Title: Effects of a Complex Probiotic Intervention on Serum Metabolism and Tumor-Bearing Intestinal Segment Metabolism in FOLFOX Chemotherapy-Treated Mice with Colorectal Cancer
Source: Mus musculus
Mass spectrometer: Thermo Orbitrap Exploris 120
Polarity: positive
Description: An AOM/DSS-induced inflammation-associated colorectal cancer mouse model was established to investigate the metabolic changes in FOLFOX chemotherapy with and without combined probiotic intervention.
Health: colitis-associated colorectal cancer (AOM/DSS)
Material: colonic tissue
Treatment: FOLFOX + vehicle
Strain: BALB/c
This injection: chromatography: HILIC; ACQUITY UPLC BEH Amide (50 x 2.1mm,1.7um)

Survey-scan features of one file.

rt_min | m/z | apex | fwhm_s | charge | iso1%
2.11 | 316.309 | 8.1e5 | 2 | - | -
2.11 | 532.228 | 8.0e5 | 5 | 1 | 30
2.11 | 317.211 | 7.8e5 | 3 | 1 | 21
2.11 | 328.187 | 7.3e5 | 3 | - | -
2.11 | 801.513 | 6.0e5 | 3 | 1 | 41
2.11 | 633.328 | 5.6e5 | 3 | - | -
2.11 | 384.153 | 5.5e5 | 3 | - | -
2.11 | 368.179 | 5.3e5 | 3 | - | -
2.11 | 298.114 | 5.1e5 | 3 | - | -
2.11 | 447.250 | 4.5e5 | 4 | - | -
2.11 | 92.846 | 4.2e5 | 3 | - | -
2.11 | 532.363 | 3.9e5 | 4 | 1 | 34
2.11 | 486.379 | 3.7e5 | 3 | - | -
2.11 | 391.255 | 3.1e5 | 4 | - | -
2.11 | 530.369 | 3.0e5 | 4 | - | -
2.11 | 345.177 | 2.7e5 | 6 | - | -
2.11 | 299.201 | 2.7e5 | 3 | - | -
2.11 | 160.133 | 2.7e5 | 5 | - | -
2.11 | 548.202 | 2.7e5 | 5 | - | -
2.11 | 166.073 | 2.7e5 | 3 | - | -
2.11 | 284.186 | 2.5e5 | 3 | - | -
2.11 | 862.641 | 2.5e5 | 3 | - | -
2.12 | 512.335 | 2.1e6 | 3 | 1 | 29
2.12 | 342.239 | 1.4e6 | 6 | 1 | 17
2.12 | 267.134 | 1.0e6 | 3 | - | -
2.12 | 532.294 | 9.8e5 | 3 | 1 | 31
2.12 | 113.071 | 9.8e5 | 24 | - | -
2.12 | 549.321 | 9.2e5 | 3 | 1 | 30
2.12 | 331.015 | 8.1e5 | 3 | - | -
2.12 | 315.041 | 5.7e5 | 4 | 1 | 33
2.12 | 516.255 | 5.3e5 | 5 | 1 | 31
2.12 | 490.263 | 3.3e5 | 3 | - | -
2.12 | 261.144 | 3.3e5 | 5 | - | -
2.12 | 484.363 | 2.6e5 | 7 | - | -
2.12 | 510.379 | 2.6e5 | 5 | - | -
2.12 | 111.092 | 2.3e5 | 37 | - | -
2.12 | 295.074 | 2.2e5 | 11 | - | -
2.12 | 306.145 | 2.2e5 | 3 | - | -
2.13 | 152.057 | 1.7e6 | 4 | - | -
2.13 | 268.104 | 6.3e5 | 5 | - | -
2.13 | 463.222 | 6.0e5 | 3 | - | -
2.13 | 131.081 | 5.0e5 | 21 | - | -
2.13 | 433.245 | 3.6e5 | 4 | - | -
2.13 | 261.108 | 2.9e5 | 4 | - | -
2.13 | 299.100 | 2.8e5 | 3 | - | -
2.13 | 126.102 | 2.7e5 | 36 | - | -
2.14 | 334.274 | 6.3e5 | 3 | - | -
2.14 | 306.060 | 4.7e5 | 3 | - | -
2.14 | 460.363 | 4.4e5 | 5 | - | -
2.14 | 372.274 | 4.1e5 | 4 | - | -
2.14 | 290.086 | 3.5e5 | 4 | - | -
2.14 | 306.091 | 3.2e5 | 5 | - | -
2.14 | 362.207 | 2.9e5 | 5 | - | -
2.14 | 311.171 | 2.9e5 | 11 | - | -
2.14 | 135.092 | 2.5e5 | 11 | - | -
2.15 | 163.050 | 1.5e6 | 30 | - | -
2.15 | 107.049 | 9.3e5 | 22 | - | -
2.15 | 129.066 | 6.3e5 | 24 | - | -
2.15 | 275.124 | 5.3e5 | 3 | - | -
2.15 | 356.243 | 4.0e5 | 3 | - | -
2.15 | 139.915 | 3.1e5 | 16 | - | -
2.15 | 298.176 | 3.0e5 | 10 | - | -
2.15 | 164.082 | 2.7e5 | 29 | - | -
2.15 | 275.103 | 2.3e5 | 6 | - | -
2.16 | 401.240 | 4.6e5 | 3 | - | -
2.16 | 87.055 | 4.5e5 | 22 | - | -
2.16 | 346.259 | 3.7e5 | 3 | - | -
2.16 | 118.123 | 3.6e5 | 5 | - | -
2.16 | 123.941 | 3.5e5 | 20 | - | -
2.16 | 379.296 | 3.1e5 | 3 | - | -
2.16 | 88.076 | 2.9e5 | 28 | - | -
2.16 | 74.060 | 2.8e5 | 36 | - | -
2.17 | 233.150 | 2.2e6 | 3 | 1 | 10
2.17 | 97.040 | 8.2e5 | 13 | - | -
2.17 | 152.070 | 6.8e5 | 5 | - | -
2.17 | 148.039 | 6.1e5 | 20 | - | -
2.17 | 302.171 | 4.1e5 | 3 | - | -
2.17 | 237.123 | 4.1e5 | 4 | - | -
2.17 | 424.269 | 2.8e5 | 5 | - | -
2.18 | 83.060 | 2.4e6 | 32 | 1 | 5
2.18 | 330.228 | 1.6e6 | 3 | 1 | 19
2.18 | 165.066 | 1.1e6 | 30 | 1 | 9
2.18 | 253.118 | 9.3e5 | 4 | 1 | 11
2.18 | 458.257 | 6.7e5 | 7 | 1 | 25
2.18 | 272.186 | 6.3e5 | 4 | - | -
2.18 | 125.082 | 5.2e5 | 23 | - | -
2.18 | 329.182 | 4.7e5 | 9 | - | -
2.18 | 81.045 | 3.5e5 | 23 | - | -
2.18 | 120.081 | 2.7e5 | 9 | - | -
2.20 | 509.160 | 1.9e6 | 3 | 1 | 23
2.20 | 512.174 | 1.5e6 | 5 | 1 | 35
2.20 | 355.136 | 1.4e6 | 5 | 1 | 15
2.20 | 458.348 | 7.7e5 | 3 | 1 | 22
2.20 | 367.026 | 6.2e5 | 5 | - | -
2.20 | 357.152 | 6.1e5 | 5 | - | -
2.20 | 351.052 | 5.8e5 | 5 | - | -
2.20 | 525.135 | 4.9e5 | 3 | - | -
2.20 | 101.107 | 4.6e5 | 16 | - | -
2.20 | 430.317 | 4.3e5 | 3 | 1 | 24
2.20 | 220.136 | 4.3e5 | 2 | - | -
2.20 | 543.350 | 4.2e5 | 3 | - | -
2.20 | 432.332 | 3.6e5 | 5 | 1 | 32
2.20 | 288.192 | 3.1e5 | 4 | - | -
2.20 | 326.083 | 2.7e5 | 3 | - | -
2.20 | 342.061 | 2.6e5 | 3 | - | -
2.20 | 531.186 | 2.5e5 | 3 | - | -
2.20 | 652.382 | 2.3e5 | 4 | - | -
2.21 | 150.077 | 2.5e6 | 4 | 1 | 5
2.21 | 400.269 | 2.4e6 | 3 | 1 | 21
2.21 | 202.097 | 9.8e5 | 3 | - | -
2.21 | 141.139 | 8.0e5 | 28 | - | -
2.21 | 185.071 | 7.0e5 | 3 | - | -
2.21 | 318.202 | 5.6e5 | 5 | - | -
2.21 | 456.332 | 3.5e5 | 5 | - | -
2.21 | 295.115 | 2.6e5 | 16 | - | -
2.21 | 277.154 | 2.3e5 | 5 | - | -
2.22 | 161.071 | 7.1e5 | 20 | - | -
2.22 | 180.102 | 7.0e5 | 3 | - | -
2.22 | 144.065 | 4.2e5 | 10 | - | -
2.23 | 144.138 | 1.2e6 | 28 | - | -
2.23 | 149.071 | 3.5e5 | 30 | - | -
2.24 | 88.087 | 2.2e6 | 3 | - | -
2.24 | 102.066 | 2.1e6 | 11 | - | -
2.24 | 176.139 | 8.3e5 | 23 | - | -
2.24 | 221.096 | 4.2e5 | 5 | - | -
2.24 | 173.140 | 4.0e5 | 17 | - | -
2.24 | 328.212 | 3.4e5 | 4 | - | -
2.24 | 155.118 | 2.6e5 | 35 | - | -
2.24 | 205.982 | 2.3e5 | 8 | - | -
2.25 | 258.170 | 8.2e5 | 8 | - | -
2.25 | 122.081 | 7.5e5 | 30 | - | -
2.25 | 370.137 | 2.2e5 | 6 | - | -
2.26 | 398.254 | 5.9e5 | 4 | - | -
2.26 | 332.182 | 4.8e5 | 6 | - | -
2.26 | 207.113 | 4.6e5 | 3 | - | -
2.26 | 298.097 | 2.8e5 | 28 | - | -
2.28 | 129.102 | 1.1e6 | 4 | - | -
2.28 | 140.118 | 7.8e5 | 23 | - | -
2.28 | 478.197 | 6.3e5 | 11 | 1 | 29
2.28 | 107.967 | 5.3e5 | 16 | - | -
2.28 | 87.092 | 4.4e5 | 10 | - | -
2.28 | 396.176 | 2.7e5 | 5 | 1 | 26
2.28 | 415.303 | 2.7e5 | 4 | - | -
2.29 | 84.081 | 2.9e6 | 19 | - | -
2.29 | 263.139 | 2.1e6 | 7 | 1 | 17
2.29 | 141.113 | 8.5e5 | 18 | - | -
2.29 | 187.180 | 6.2e5 | 3 | - | -
2.29 | 267.155 | 5.2e5 | 8 | - | -
2.29 | 251.106 | 4.1e5 | 5 | - | -
2.29 | 142.086 | 2.4e5 | 22 | - | -
2.29 | 168.065 | 2.3e5 | 16 | - | -
2.30 | 258.108 | 2.9e6 | 3 | 1 | 10
2.30 | 402.285 | 2.2e6 | 3 | 1 | 24
2.30 | 70.065 | 1.5e6 | 18 | 1 | 6
2.30 | 186.076 | 1.4e6 | 6 | 1 | 9
2.30 | 112.087 | 9.9e5 | 3 | - | -
2.30 | 318.228 | 9.2e5 | 3 | - | -
2.30 | 126.066 | 8.6e5 | 5 | - | -
2.30 | 362.185 | 6.2e5 | 2 | - | -
2.30 | 74.071 | 5.7e5 | 4 | - | -
2.30 | 449.207 | 4.6e5 | 4 | - | -
2.30 | 286.049 | 4.3e5 | 6 | - | -
2.30 | 170.129 | 3.8e5 | 3 | - | -
2.30 | 364.027 | 3.8e5 | 8 | - | -
2.30 | 348.053 | 3.2e5 | 7 | - | -
2.30 | 85.065 | 3.1e5 | 21 | - | -
2.30 | 248.093 | 2.9e5 | 10 | - | -
2.30 | 162.058 | 2.8e5 | 3 | - | -
2.30 | 118.122 | 2.5e5 | 3 | - | -
2.30 | 212.072 | 2.3e5 | 8 | - | -
2.30 | 230.083 | 2.3e5 | 7 | - | -
2.31 | 328.223 | 1.0e6 | 6 | 1 | 15
2.31 | 177.102 | 9.3e5 | 3 | - | -
2.31 | 280.103 | 4.4e5 | 7 | - | -
2.31 | 187.047 | 3.9e5 | 14 | - | -
2.31 | 115.086 | 2.8e5 | 22 | - | -
2.32 | 339.373 | 6.8e5 | 5 | 1 | 25
2.32 | 302.084 | 2.9e5 | 8 | - | -
2.33 | 332.243 | 6.3e5 | 3 | - | -
2.33 | 570.283 | 4.7e5 | 3 | 1 | 36
2.33 | 345.031 | 4.7e5 | 6 | - | -
2.33 | 320.065 | 4.1e5 | 5 | - | -
2.33 | 404.301 | 3.8e5 | 4 | - | -
2.33 | 139.098 | 3.6e5 | 7 | - | -
2.33 | 334.179 | 3.4e5 | 3 | - | -
2.33 | 211.039 | 3.1e5 | 3 | - | -
2.33 | 176.029 | 2.9e5 | 5 | - | -
2.33 | 178.053 | 2.8e5 | 6 | - | -
2.33 | 307.061 | 2.2e5 | 8 | - | -
2.34 | 233.150 | 2.4e6 | 4 | 1 | 13
2.34 | 253.118 | 1.4e6 | 3 | 1 | 16
2.34 | 465.170 | 8.1e5 | 4 | - | -
2.34 | 399.260 | 7.4e5 | 4 | - | -
2.34 | 546.282 | 6.8e5 | 3 | - | -
2.34 | 329.057 | 5.2e5 | 7 | - | -
2.34 | 549.321 | 4.9e5 | 10 | 1 | 40
2.34 | 444.296 | 4.7e5 | 3 | - | -
2.34 | 304.087 | 3.9e5 | 7 | - | -
2.34 | 489.129 | 2.9e5 | 5 | - | -
2.34 | 473.155 | 2.9e5 | 5 | - | -
2.34 | 318.059 | 2.8e5 | 7 | - | -
2.34 | 386.200 | 2.7e5 | 4 | - | -
2.34 | 323.040 | 2.5e5 | 10 | - | -
2.35 | 159.055 | 7.9e5 | 6 | - | -
2.35 | 268.152 | 7.3e5 | 4 | - | -
2.35 | 267.095 | 5.5e5 | 11 | - | -
2.35 | 344.189 | 4.6e5 | 3 | - | -
2.35 | 187.096 | 4.4e5 | 4 | - | -
2.35 | 659.260 | 4.2e5 | 3 | - | -
2.35 | 364.186 | 3.9e5 | 5 | - | -
2.35 | 284.126 | 3.4e5 | 3 | - | -
2.35 | 85.028 | 3.2e5 | 4 | - | -
2.35 | 573.267 | 2.8e5 | 3 | - | -
2.35 | 263.061 | 2.5e5 | 9 | - | -
2.35 | 602.345 | 2.5e5 | 3 | - | -
2.35 | 206.102 | 2.5e5 | 3 | - | -
2.35 | 85.030 | 2.4e5 | 3 | - | -
2.37 | 238.093 | 2.3e6 | 4 | 1 | 9
2.37 | 326.146 | 2.3e6 | 3 | 1 | 13
2.37 | 374.254 | 1.9e6 | 3 | 1 | 23
2.37 | 621.303 | 1.2e6 | 3 | 1 | 32
2.37 | 638.330 | 1.2e6 | 3 | 1 | 33
2.37 | 260.075 | 1.0e6 | 4 | - | -
2.37 | 276.049 | 7.8e5 | 4 | - | -
2.37 | 217.166 | 7.5e5 | 4 | - | -
2.37 | 361.274 | 7.5e5 | 3 | - | -
2.37 | 643.286 | 7.1e5 | 3 | - | -
2.37 | 176.082 | 7.0e5 | 8 | - | -
2.37 | 224.113 | 6.5e5 | 5 | - | -
2.37 | 401.287 | 5.9e5 | 3 | - | -
2.37 | 603.293 | 5.3e5 | 3 | - | -
2.37 | 580.361 | 5.1e5 | 3 | - | -
2.37 | 303.137 | 3.5e5 | 7 | - | -
2.38 | 495.297 | 9.7e5 | 4 | 1 | 30
2.38 | 318.228 | 8.2e5 | 3 | - | -
2.38 | 151.087 | 6.5e5 | 12 | - | -
2.38 | 541.331 | 4.3e5 | 4 | 1 | 33
2.38 | 276.108 | 3.5e5 | 5 | - | -
2.38 | 295.075 | 3.4e5 | 14 | - | -
2.38 | 531.256 | 3.1e5 | 3 | - | -
2.38 | 263.175 | 3.0e5 | 8 | - | -
2.38 | 522.283 | 2.8e5 | 3 | - | -
2.38 | 204.123 | 2.6e5 | 5 | - | -
2.38 | 192.123 | 2.6e5 | 36 | - | -
2.38 | 547.231 | 2.4e5 | 3 | - | -
2.38 | 103.061 | 2.4e5 | 16 | - | -
2.39 | 161.103 | 4.2e5 | 12 | - | -
2.39 | 552.330 | 3.6e5 | 3 | - | -
2.39 | 387.297 | 3.5e5 | 4 | - | -
2.39 | 175.086 | 2.8e5 | 7 | - | -
2.39 | 574.314 | 2.8e5 | 7 | - | -
2.39 | 288.192 | 2.8e5 | 3 | - | -
2.39 | 337.149 | 2.6e5 | 7 | - | -
2.39 | 261.144 | 2.4e5 | 3 | - | -
2.39 | 160.097 | 2.3e5 | 4 | - | -
2.40 | 128.082 | 1.3e6 | 20 | - | -
2.40 | 97.076 | 6.2e5 | 37 | - | -
2.40 | 130.123 | 5.8e5 | 11 | - | -
2.40 | 268.104 | 5.4e5 | 5 | - | -
2.40 | 539.315 | 5.3e5 | 3 | - | -
2.40 | 505.273 | 4.5e5 | 3 | 1 | 34
2.40 | 342.202 | 3.3e5 | 4 | - | -
2.40 | 351.185 | 3.0e5 | 4 | - | -
2.40 | 353.122 | 2.8e5 | 7 | - | -
2.40 | 315.166 | 2.4e5 | 9 | - | -
2.40 | 227.070 | 2.3e5 | 7 | - | -
2.41 | 548.296 | 2.6e6 | 3 | 1 | 23
2.41 | 564.270 | 1.3e6 | 3 | 1 | 25
2.41 | 100.076 | 6.7e5 | 19 | - | -
2.41 | 565.352 | 6.0e5 | 3 | - | -
2.41 | 112.087 | 5.4e5 | 9 | - | -
2.41 | 99.055 | 5.2e5 | 30 | - | -
2.41 | 283.069 | 4.0e5 | 14 | - | -
2.41 | 372.238 | 4.0e5 | 3 | - | -
2.41 | 586.253 | 4.0e5 | 3 | - | -
2.41 | 373.244 | 3.6e5 | 13 | - | -
2.41 | 170.129 | 3.1e5 | 13 | - | -
2.41 | 98.071 | 2.3e5 | 10 | - | -
2.42 | 189.123 | 2.1e6 | 3 | 1 | 8
2.42 | 524.299 | 1.8e6 | 3 | 1 | 23
2.42 | 256.140 | 9.4e5 | 7 | - | -
2.42 | 274.165 | 4.3e5 | 3 | - | -
2.42 | 302.218 | 3.6e5 | 5 | - | -
2.42 | 520.244 | 3.2e5 | 3 | - | -
2.42 | 180.978 | 2.4e5 | 11 | - | -
2.43 | 583.304 | 1.4e6 | 4 | 1 | 32
2.43 | 513.300 | 1.2e6 | 3 | 1 | 32
2.43 | 168.025 | 4.1e5 | 14 | - | -
2.43 | 104.992 | 3.5e5 | 14 | - | -
2.43 | 129.139 | 3.0e5 | 21 | - | -
2.44 | 585.320 | 1.6e6 | 4 | 1 | 32
2.44 | 300.181 | 1.4e6 | 3 | - | -
2.44 | 118.122 | 4.9e5 | 3 | - | -
2.44 | 90.055 | 4.6e5 | 37 | - | -
2.44 | 225.085 | 4.0e5 | 4 | - | -
2.44 | 373.207 | 3.5e5 | 4 | - | -
2.44 | 113.107 | 3.0e5 | 20 | - | -
2.44 | 116.107 | 2.7e5 | 4 | - | -
2.44 | 241.058 | 2.7e5 | 4 | - | -
2.46 | 601.335 | 2.0e6 | 3 | 1 | 28
2.46 | 219.134 | 2.0e6 | 10 | - | -
2.46 | 623.317 | 1.5e6 | 3 | - | -
2.46 | 170.081 | 1.2e6 | 4 | - | -
2.46 | 72.081 | 1.2e6 | 18 | - | -
2.46 | 90.091 | 1.2e6 | 5 | - | -
2.46 | 511.284 | 1.1e6 | 3 | - | -
2.46 | 205.061 | 1.1e6 | 14 | - | -
2.46 | 425.276 | 1.1e6 | 6 | 1 | 20
2.46 | 219.080 | 1.0e6 | 3 | - | -
2.46 | 227.086 | 9.1e5 | 3 | - | -
2.46 | 498.283 | 9.0e5 | 3 | 1 | 29
2.46 | 639.291 | 6.0e5 | 3 | - | -
2.46 | 243.060 | 5.2e5 | 3 | - | -
2.46 | 601.291 | 3.9e5 | 3 | - | -
2.46 | 339.107 | 3.6e5 | 5 | - | -
2.46 | 403.218 | 2.6e5 | 8 | - | -
2.47 | 766.414 | 1.6e6 | 3 | - | -
2.47 | 442.269 | 8.8e5 | 3 | - | -
2.47 | 220.108 | 6.8e5 | 13 | - | -
2.47 | 345.213 | 6.2e5 | 4 | - | -
2.47 | 359.265 | 5.7e5 | 3 | - | -
2.47 | 173.165 | 5.6e5 | 3 | - | -
2.47 | 429.271 | 4.7e5 | 7 | - | -
2.47 | 371.124 | 4.4e5 | 3 | - | -
2.47 | 581.309 | 4.1e5 | 3 | - | -
2.47 | 256.097 | 4.1e5 | 3 | - | -
2.47 | 274.176 | 2.5e5 | 5 | - | -
2.47 | 323.133 | 2.4e5 | 3 | - | -
2.48 | 487.284 | 2.9e6 | 3 | - | -
2.48 | 244.154 | 2.3e6 | 5 | 1 | 12
2.48 | 518.213 | 2.1e6 | 3 | 1 | 40
2.48 | 103.054 | 1.9e6 | 4 | 1 | 8
2.48 | 149.060 | 1.7e6 | 3 | - | -
2.48 | 210.050 | 1.4e6 | 5 | - | -
2.48 | 248.077 | 1.2e6 | 4 | 1 | 20
2.48 | 227.103 | 1.1e6 | 13 | 1 | 13
2.48 | 387.176 | 1.0e6 | 3 | - | -
2.48 | 359.229 | 9.0e5 | 6 | - | -
2.48 | 391.094 | 9.0e5 | 3 | - | -
2.48 | 264.054 | 8.5e5 | 5 | - | -
2.48 | 703.575 | 7.9e5 | 7 | 1 | 43
2.48 | 373.281 | 7.9e5 | 3 | - | -
2.48 | 131.049 | 7.7e5 | 4 | - | -
2.48 | 226.024 | 7.3e5 | 4 | - | -
2.48 | 167.083 | 7.1e5 | 5 | - | -
2.48 | 534.191 | 7.1e5 | 3 | - | -
2.48 | 167.084 | 7.0e5 | 3 | - | -
2.48 | 245.060 | 7.0e5 | 5 | - | -
2.48 | 332.181 | 6.8e5 | 3 | - | -
2.48 | 394.161 | 6.7e5 | 3 | - | -
2.48 | 734.569 | 6.2e5 | 7 | 1 | 48
2.48 | 413.156 | 5.8e5 | 3 | - | -
2.48 | 190.086 | 5.8e5 | 3 | - | -
2.48 | 760.584 | 5.1e5 | 7 | - | -
2.48 | 417.217 | 4.8e5 | 3 | - | -
2.48 | 301.151 | 4.8e5 | 3 | - | -
2.48 | 283.129 | 4.6e5 | 3 | - | -
2.48 | 540.196 | 4.6e5 | 3 | - | -
2.48 | 420.090 | 4.4e5 | 7 | - | -
2.48 | 289.103 | 4.3e5 | 4 | - | -
2.48 | 282.027 | 4.2e5 | 3 | - | -
2.48 | 118.065 | 4.0e5 | 5 | - | -
2.48 | 314.150 | 3.9e5 | 5 | - | -
2.48 | 353.135 | 3.9e5 | 3 | - | -
2.48 | 758.569 | 3.6e5 | 7 | 1 | 44
2.48 | 372.213 | 3.6e5 | 7 | - | -
2.48 | 484.313 | 3.6e5 | 4 | - | -
2.48 | 731.606 | 3.3e5 | 6 | - | -
2.48 | 286.089 | 3.0e5 | 7 | - | -
2.48 | 810.599 | 2.8e5 | 7 | 1 | 42
2.48 | 364.027 | 2.7e5 | 7 | - | -
2.48 | 370.137 | 2.6e5 | 3 | - | -
2.48 | 456.281 | 2.6e5 | 5 | - | -
2.48 | 266.088 | 2.4e5 | 7 | - | -
2.48 | 207.113 | 2.2e5 | 4 | - | -
2.49 | 410.190 | 7.5e5 | 4 | - | -
2.49 | 385.244 | 5.1e5 | 6 | - | -
2.49 | 286.036 | 4.5e5 | 4 | - | -
2.49 | 270.059 | 4.2e5 | 4 | - | -
2.49 | 225.123 | 3.4e5 | 9 | - | -
2.49 | 415.255 | 3.0e5 | 5 | - | -
2.49 | 328.063 | 2.7e5 | 3 | - | -
2.49 | 159.088 | 2.5e5 | 10 | - | -
2.49 | 289.011 | 2.3e5 | 4 | - | -
2.49 | 159.113 | 2.2e5 | 11 | - | -
2.50 | 85.076 | 1.1e6 | 11 | - | -
2.50 | 314.207 | 9.1e5 | 5 | - | -
2.50 | 555.293 | 7.6e5 | 3 | - | -
2.50 | 128.095 | 6.8e5 | 10 | - | -
2.50 | 595.285 | 4.9e5 | 3 | - | -
2.50 | 192.102 | 3.5e5 | 3 | - | -
2.50 | 114.091 | 2.4e5 | 11 | - | -
2.51 | 335.128 | 1.6e6 | 3 | - | -
2.51 | 146.165 | 1.4e6 | 10 | 1 | 9
2.51 | 450.244 | 6.4e5 | 3 | 1 | 43
2.51 | 112.062 | 6.2e5 | 22 | - | -
2.51 | 215.139 | 5.9e5 | 5 | - | -
2.51 | 549.321 | 5.4e5 | 3 | - | -
2.51 | 379.172 | 5.2e5 | 3 | - | -
2.51 | 116.070 | 4.4e5 | 44 | - | -
